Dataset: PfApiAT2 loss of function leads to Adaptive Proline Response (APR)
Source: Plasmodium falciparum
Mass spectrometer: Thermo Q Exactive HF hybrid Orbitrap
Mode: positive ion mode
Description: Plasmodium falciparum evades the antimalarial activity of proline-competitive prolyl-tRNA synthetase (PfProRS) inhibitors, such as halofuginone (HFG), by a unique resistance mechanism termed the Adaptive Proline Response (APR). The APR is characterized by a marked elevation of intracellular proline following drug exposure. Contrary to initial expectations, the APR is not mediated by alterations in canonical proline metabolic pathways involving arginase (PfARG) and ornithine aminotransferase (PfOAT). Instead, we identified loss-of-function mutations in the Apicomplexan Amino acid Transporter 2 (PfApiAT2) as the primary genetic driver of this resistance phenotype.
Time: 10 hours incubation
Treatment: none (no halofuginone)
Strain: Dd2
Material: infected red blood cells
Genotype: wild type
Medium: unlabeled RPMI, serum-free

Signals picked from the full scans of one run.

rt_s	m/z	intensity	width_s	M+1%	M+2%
844	687.773	3.3e5	2	-	-
844	720.571	3.0e5	2	-	-
844	755.448	2.9e5	3	-	-
844	796.521	2.9e5	5	-	-
845	794.214	7.4e5	4	-	-
845	798.103	4.7e5	3	-	-
845	722.333	4.1e5	7	-	-
845	796.365	3.6e5	5	-	-
845	755.150	3.5e5	2	-	-
845	755.744	3.3e5	2	-	-
845	756.898	3.0e5	3	-	-
845	688.410	1.3e6	2	-	-
845	794.898	3.3e5	3	-	-
845	759.994	4.6e5	2	-	-
845	794.677	4.2e5	9	-	-
845	758.347	3.9e5	2	-	-
845	797.790	3.3e5	4	-	-
845	794.370	5.6e5	2	45	-
845	720.617	3.9e5	3	-	-
846	721.094	8.6e5	2	-	-
846	797.578	5.4e5	6	-	-
846	794.733	4.2e5	2	-	-
846	689.544	3.9e5	1	-	-
846	758.298	3.5e5	4	-	-
846	798.053	3.3e5	2	-	-
846	721.572	5.5e5	2	-	-
846	687.636	3.1e5	2	-	-
847	755.899	2.9e5	2	-	-
847	794.787	4.2e5	3	-	-
847	754.689	3.2e5	2	-	-
847	719.094	3.1e5	4	-	-
847	794.116	3.0e5	1	-	-
847	796.682	3.0e5	3	-	-
847	721.620	5.1e5	2	-	-
847	798.160	4.3e5	2	79	-
847	756.647	4.0e5	4	-	-
847	798.525	3.7e5	3	-	-
847	758.199	3.4e5	2	-	-
847	759.899	3.0e5	1	-	-
848	722.381	5.5e5	2	-	-
848	658.696	3.9e5	3	-	-
848	689.500	3.6e5	2	-	-
848	796.261	3.4e5	3	-	-
848	796.156	4.5e5	3	-	-
849	688.682	7.9e5	1	-	-
849	794.521	5.6e5	1	-	-
849	722.286	4.1e5	8	-	-
849	755.144	3.1e5	2	93	-
849	755.199	3.0e5	1	-	-
849	758.448	4.5e5	2	-	-
850	794.267	4.8e5	1	-	-
850	722.573	3.1e5	2	-	-
850	720.472	3.6e5	4	-	-
850	214.079	3.6e5	11	-	-
851	720.377	3.8e5	2	-	-
851	797.997	3.6e5	2	-	-
851	722.238	3.6e5	1	-	-
851	798.262	3.7e5	2	-	-
851	758.049	3.6e5	2	80	-
851	758.299	2.9e5	2	-	-
852	74.096	2.9e6	9	-	-
852	721.095	6.1e5	1	-	-
852	756.446	4.6e5	2	-	-
852	758.596	3.1e5	3	-	-
852	796.787	4.6e5	2	-	-
852	794.734	3.3e5	2	-	-
852	757.148	8.9e5	5	27	-
852	796.841	4.2e5	3	-	-
852	751.295	3.4e5	4	-	-
853	688.773	4.5e5	2	-	-
853	658.567	4.2e5	2	-	-
853	798.206	3.9e5	1	-	-
853	722.428	3.4e5	2	-	-
853	756.544	3.2e5	5	-	-
853	794.217	5.3e5	1	-	-
853	721.574	5.1e5	2	-	-
853	798.157	3.0e5	3	-	-
854	688.637	5.5e5	2	-	-
854	756.497	3.4e5	3	-	-
854	794.318	3.4e5	2	-	-
855	771.067	2.9e5	5	-	-
856	658.611	3.2e5	3	-	-
858	722.333	3.4e5	5	-	-
858	788.957	3.1e5	1	-	-
858	772.502	2.9e5	2	-	-
858	794.169	3.3e5	2	-	-
859	757.149	6.1e5	2	-	-
861	797.210	5.3e5	2	-	-
861	787.906	4.6e5	2	-	-
861	721.334	5.0e5	2	-	-
861	772.553	5.4e5	4	-	-
861	796.894	3.5e5	3	81	-
862	772.503	3.2e5	2	-	-
862	796.946	4.2e5	2	-	-
863	735.909	3.1e5	3	-	-
863	757.151	5.6e5	2	-	-
863	735.957	5.2e5	2	-	-
863	794.268	4.1e5	2	-	-
863	756.446	3.6e5	3	-	-
864	797.158	5.5e5	4	30	-
